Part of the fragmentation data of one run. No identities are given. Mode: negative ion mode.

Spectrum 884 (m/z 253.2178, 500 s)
very strong [over 70%]: m/z 253.217
weak [up to 10%]: m/z 236.210

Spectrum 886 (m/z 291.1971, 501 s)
very strong [over 70%]: m/z 291.196

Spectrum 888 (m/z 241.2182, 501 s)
very strong [over 70%]: m/z 241.219
medium [10 to 30%]: m/z 145.288

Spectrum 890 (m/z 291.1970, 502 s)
very strong [over 70%]: m/z 291.195

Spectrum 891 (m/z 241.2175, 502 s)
very strong [over 70%]: m/z 241.219

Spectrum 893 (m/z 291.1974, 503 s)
very strong [over 70%]: m/z 291.198

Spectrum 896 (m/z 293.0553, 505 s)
very strong [over 70%]: m/z 221.154

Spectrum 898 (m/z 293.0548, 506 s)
very strong [over 70%]: m/z 221.152

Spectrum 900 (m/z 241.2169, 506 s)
very strong [over 70%]: m/z 241.219
weak [up to 10%]: m/z 222.068

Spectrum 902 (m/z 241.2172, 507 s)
very strong [over 70%]: m/z 241.217

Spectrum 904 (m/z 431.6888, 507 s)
very strong [over 70%]: m/z 431.688
medium [10 to 30%]: m/z 429.689

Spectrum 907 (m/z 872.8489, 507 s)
very strong [over 70%]: m/z 126.905
weak [up to 10%]: m/z 241.217

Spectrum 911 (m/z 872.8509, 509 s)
very strong [over 70%]: m/z 126.905
weak [up to 10%]: m/z 241.220 / 116.928

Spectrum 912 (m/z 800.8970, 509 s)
very strong [over 70%]: m/z 126.905

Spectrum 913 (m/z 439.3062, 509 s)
very strong [over 70%]: m/z 385.378

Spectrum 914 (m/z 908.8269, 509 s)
very strong [over 70%]: m/z 126.905

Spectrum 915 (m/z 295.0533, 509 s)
very strong [over 70%]: m/z 222.147

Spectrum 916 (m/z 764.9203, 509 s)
very strong [over 70%]: m/z 126.905
weak [up to 10%]: m/z 288.779

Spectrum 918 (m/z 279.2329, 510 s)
very strong [over 70%]: m/z 279.232

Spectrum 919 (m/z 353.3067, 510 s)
very strong [over 70%]: m/z 353.306
medium [10 to 30%]: m/z 335.299

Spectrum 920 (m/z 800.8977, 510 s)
very strong [over 70%]: m/z 126.905
weak [up to 10%]: m/z 196.841

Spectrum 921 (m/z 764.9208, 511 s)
very strong [over 70%]: m/z 126.905

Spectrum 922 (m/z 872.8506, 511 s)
very strong [over 70%]: m/z 126.905
weak [up to 10%]: m/z 241.223

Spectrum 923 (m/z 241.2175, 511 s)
very strong [over 70%]: m/z 241.216
weak [up to 10%]: m/z 222.066

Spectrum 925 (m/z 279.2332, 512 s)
very strong [over 70%]: m/z 279.233

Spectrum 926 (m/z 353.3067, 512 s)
very strong [over 70%]: m/z 353.306
weak [up to 10%]: m/z 335.291

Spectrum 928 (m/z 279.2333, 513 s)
very strong [over 70%]: m/z 279.233
medium [10 to 30%]: m/z 278.984

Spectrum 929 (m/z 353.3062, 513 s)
very strong [over 70%]: m/z 353.307
medium [10 to 30%]: m/z 335.291

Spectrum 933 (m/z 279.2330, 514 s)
very strong [over 70%]: m/z 279.233
weak [up to 10%]: m/z 222.345

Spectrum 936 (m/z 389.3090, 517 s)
very strong [over 70%]: m/z 161.039

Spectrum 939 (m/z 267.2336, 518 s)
very strong [over 70%]: m/z 267.230
strong [30 to 70%]: m/z 126.905

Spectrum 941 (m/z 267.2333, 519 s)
very strong [over 70%]: m/z 267.234
strong [30 to 70%]: m/z 206.165

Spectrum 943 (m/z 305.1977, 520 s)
very strong [over 70%]: m/z 289.165 / 219.089
medium [10 to 30%]: m/z 290.169 / 222.886

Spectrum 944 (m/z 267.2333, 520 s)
very strong [over 70%]: m/z 205.159

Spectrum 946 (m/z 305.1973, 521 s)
very strong [over 70%]: m/z 289.165
strong [30 to 70%]: m/z 305.200 / 219.087
medium [10 to 30%]: m/z 290.168
weak [up to 10%]: m/z 220.090

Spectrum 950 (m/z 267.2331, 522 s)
very strong [over 70%]: m/z 267.234

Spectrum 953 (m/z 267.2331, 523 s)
very strong [over 70%]: m/z 267.234

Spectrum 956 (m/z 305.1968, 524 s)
very strong [over 70%]: m/z 289.166 / 219.089
strong [30 to 70%]: m/z 305.198
medium [10 to 30%]: m/z 290.166

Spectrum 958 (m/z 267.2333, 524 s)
very strong [over 70%]: m/z 267.233
medium [10 to 30%]: m/z 205.164

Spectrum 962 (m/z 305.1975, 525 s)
very strong [over 70%]: m/z 219.087
strong [30 to 70%]: m/z 305.198 / 289.165
medium [10 to 30%]: m/z 290.164 / 221.084
weak [up to 10%]: m/z 220.089

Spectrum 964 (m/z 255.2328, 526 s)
very strong [over 70%]: m/z 255.232

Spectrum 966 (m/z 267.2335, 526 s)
very strong [over 70%]: m/z 267.234
medium [10 to 30%]: m/z 250.219

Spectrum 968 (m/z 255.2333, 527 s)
very strong [over 70%]: m/z 255.232

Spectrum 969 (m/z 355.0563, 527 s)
very strong [over 70%]: m/z 355.058
strong [30 to 70%]: m/z 126.905
medium [10 to 30%]: m/z 353.304

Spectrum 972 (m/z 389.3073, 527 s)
very strong [over 70%]: m/z 329.284

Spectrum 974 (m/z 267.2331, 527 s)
very strong [over 70%]: m/z 267.233
medium [10 to 30%]: m/z 206.165

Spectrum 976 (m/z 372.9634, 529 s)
very strong [over 70%]: m/z 372.963

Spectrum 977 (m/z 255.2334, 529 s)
very strong [over 70%]: m/z 255.234

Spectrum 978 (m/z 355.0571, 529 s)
very strong [over 70%]: m/z 355.058
strong [30 to 70%]: m/z 126.906
medium [10 to 30%]: m/z 353.305

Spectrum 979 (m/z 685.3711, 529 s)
very strong [over 70%]: m/z 126.905
strong [30 to 70%]: m/z 685.374 / 641.383
medium [10 to 30%]: m/z 449.242 / 138.875

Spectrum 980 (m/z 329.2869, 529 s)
very strong [over 70%]: m/z 329.289
medium [10 to 30%]: m/z 313.258
weak [up to 10%]: m/z 312.283 / 269.238 / 126.907

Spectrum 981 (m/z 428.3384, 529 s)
very strong [over 70%]: m/z 240.193

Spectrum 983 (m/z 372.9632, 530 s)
very strong [over 70%]: m/z 372.963
weak [up to 10%]: m/z 315.958

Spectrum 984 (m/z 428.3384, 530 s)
very strong [over 70%]: m/z 365.164

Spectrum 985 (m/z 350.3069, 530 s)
very strong [over 70%]: m/z 305.197
strong [30 to 70%]: m/z 306.201

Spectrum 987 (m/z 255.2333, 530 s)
very strong [over 70%]: m/z 255.233

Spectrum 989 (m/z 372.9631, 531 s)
very strong [over 70%]: m/z 372.965
medium [10 to 30%]: m/z 371.974

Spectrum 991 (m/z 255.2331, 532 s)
very strong [over 70%]: m/z 255.234

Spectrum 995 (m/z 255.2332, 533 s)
very strong [over 70%]: m/z 255.233
weak [up to 10%]: m/z 210.019

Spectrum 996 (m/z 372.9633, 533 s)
very strong [over 70%]: m/z 372.962

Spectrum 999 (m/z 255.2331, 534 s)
very strong [over 70%]: m/z 255.233
weak [up to 10%]: m/z 237.223

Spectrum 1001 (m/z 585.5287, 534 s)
very strong [over 70%]: m/z 255.233
medium [10 to 30%]: m/z 256.236

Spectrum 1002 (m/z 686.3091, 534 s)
very strong [over 70%]: m/z 312.292 / 126.905

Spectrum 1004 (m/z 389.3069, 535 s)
very strong [over 70%]: m/z 306.199

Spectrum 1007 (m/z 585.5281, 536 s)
very strong [over 70%]: m/z 255.233
medium [10 to 30%]: m/z 256.237

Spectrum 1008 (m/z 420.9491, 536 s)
very strong [over 70%]: m/z 420.948 / 126.905
strong [30 to 70%]: m/z 374.962 / 373.965 / 372.964

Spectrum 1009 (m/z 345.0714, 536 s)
very strong [over 70%]: m/z 126.904
strong [30 to 70%]: m/z 345.073

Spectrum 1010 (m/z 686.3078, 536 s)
very strong [over 70%]: m/z 126.906
medium [10 to 30%]: m/z 565.404 / 312.292

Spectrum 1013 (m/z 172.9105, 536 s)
very strong [over 70%]: m/z 154.951

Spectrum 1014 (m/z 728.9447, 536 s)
very strong [over 70%]: m/z 126.905
strong [30 to 70%]: m/z 255.234
weak [up to 10%]: m/z 474.386 / 420.951 / 256.238 / 229.965

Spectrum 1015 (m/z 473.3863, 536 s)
very strong [over 70%]: m/z 473.386

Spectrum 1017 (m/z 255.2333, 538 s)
very strong [over 70%]: m/z 255.233
weak [up to 10%]: m/z 230.854

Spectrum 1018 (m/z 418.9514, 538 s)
very strong [over 70%]: m/z 255.232
strong [30 to 70%]: m/z 418.950 / 372.962 / 126.904
medium [10 to 30%]: m/z 256.241 / 256.235

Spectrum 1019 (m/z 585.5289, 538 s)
very strong [over 70%]: m/z 255.233
medium [10 to 30%]: m/z 256.237

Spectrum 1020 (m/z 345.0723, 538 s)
very strong [over 70%]: m/z 126.905
medium [10 to 30%]: m/z 345.070

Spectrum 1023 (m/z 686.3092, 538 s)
very strong [over 70%]: m/z 126.904
medium [10 to 30%]: m/z 312.288

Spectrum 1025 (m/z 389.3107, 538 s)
very strong [over 70%]: m/z 255.231

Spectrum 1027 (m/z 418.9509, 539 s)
very strong [over 70%]: m/z 255.234
strong [30 to 70%]: m/z 418.951 / 372.964 / 126.905
medium [10 to 30%]: m/z 374.963

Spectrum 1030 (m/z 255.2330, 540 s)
very strong [over 70%]: m/z 255.233
weak [up to 10%]: m/z 237.224

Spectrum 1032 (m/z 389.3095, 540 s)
very strong [over 70%]: m/z 329.287

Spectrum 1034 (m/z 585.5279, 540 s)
very strong [over 70%]: m/z 255.233
medium [10 to 30%]: m/z 256.236

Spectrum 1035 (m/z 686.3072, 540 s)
very strong [over 70%]: m/z 126.905
medium [10 to 30%]: m/z 641.580 / 579.706 / 355.063 / 313.294

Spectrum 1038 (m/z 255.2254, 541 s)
very strong [over 70%]: m/z 255.233
medium [10 to 30%]: m/z 256.237
weak [up to 10%]: m/z 257.241

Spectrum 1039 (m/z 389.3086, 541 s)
very strong [over 70%]: m/z 329.285

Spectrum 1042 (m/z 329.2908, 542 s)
very strong [over 70%]: m/z 329.288
weak [up to 10%]: m/z 313.258 / 311.280 / 269.248 / 236.102

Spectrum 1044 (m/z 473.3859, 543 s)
very strong [over 70%]: m/z 473.382
medium [10 to 30%]: m/z 219.087

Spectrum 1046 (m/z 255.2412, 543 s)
very strong [over 70%]: m/z 237.223 / 126.898

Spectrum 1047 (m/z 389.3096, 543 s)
very strong [over 70%]: m/z 329.291

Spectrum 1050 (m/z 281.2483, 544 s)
very strong [over 70%]: m/z 281.249

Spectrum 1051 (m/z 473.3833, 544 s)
very strong [over 70%]: m/z 473.388
strong [30 to 70%]: m/z 219.090
medium [10 to 30%]: m/z 389.249

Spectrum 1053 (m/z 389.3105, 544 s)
very strong [over 70%]: m/z 329.282

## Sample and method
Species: Asparagopsis taxiformis
Mass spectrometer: Bruker timsTOF
Sample: material: gametophyte thalli; time: Winter; sampling year: 2022; chromatography: Reversed phase; Phenomenex Kinetex C18 (50 x 2.1mm,1.7um); sample source: sample
Project: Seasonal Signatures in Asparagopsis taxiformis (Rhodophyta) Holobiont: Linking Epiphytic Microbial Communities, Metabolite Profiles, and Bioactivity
